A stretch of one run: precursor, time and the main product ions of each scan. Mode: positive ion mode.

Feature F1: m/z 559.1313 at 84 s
strong (>30%): 51.081 115.052 150.817 207.961 509.167

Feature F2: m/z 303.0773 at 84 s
strong (>30%): 66.941 88.941 93.003 117.062 239.255 261.031

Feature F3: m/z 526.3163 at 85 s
strong (>30%): 54.897 57.917 135.080 135.840 311.212

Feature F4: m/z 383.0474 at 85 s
strong (>30%): 53.933 56.662 97.794 99.240 110.386 115.180 147.927 150.524 182.772 300.063

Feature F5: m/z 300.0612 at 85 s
strong (>30%): 300.062
medium (5-30%): 284.030 286.028
weak (<5%): 282.053

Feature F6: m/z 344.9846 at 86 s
strong (>30%): 104.993 261.030
medium (5-30%): 81.942 176.848 203.912 260.111 262.981 294.139

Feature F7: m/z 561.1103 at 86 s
strong (>30%): 56.930 59.083 210.146 268.279 561.115

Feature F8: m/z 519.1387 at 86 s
strong (>30%): 126.083 152.113 271.985 299.060 318.084 388.701

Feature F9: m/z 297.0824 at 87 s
strong (>30%): 283.031
medium (5-30%): 73.048 91.058 225.043 266.999 281.051
weak (<5%): 50.978 52.021 227.023 265.020

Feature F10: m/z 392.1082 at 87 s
strong (>30%): 126.859 146.107 149.024 169.094 250.285 260.992

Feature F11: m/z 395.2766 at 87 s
strong (>30%): 395.277
medium (5-30%): 64.966 81.091 91.057 229.834

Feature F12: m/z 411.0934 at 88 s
strong (>30%): 411.094
weak (<5%): 104.993 153.897 283.933

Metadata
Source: Homo sapiens
Acquired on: Thermo Scientific Q Exactive Orbitrap
Study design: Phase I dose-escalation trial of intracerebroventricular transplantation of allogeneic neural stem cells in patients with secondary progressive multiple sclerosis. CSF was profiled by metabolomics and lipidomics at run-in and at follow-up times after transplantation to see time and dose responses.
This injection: material: cerebrospinal fluid; clinical group: secondary progressive multiple sclerosis; method: lipidomics positive mode; time: 12 months after transplantation; treatment: intracerebroventricular transplantation of allogeneic neural stem cells
Data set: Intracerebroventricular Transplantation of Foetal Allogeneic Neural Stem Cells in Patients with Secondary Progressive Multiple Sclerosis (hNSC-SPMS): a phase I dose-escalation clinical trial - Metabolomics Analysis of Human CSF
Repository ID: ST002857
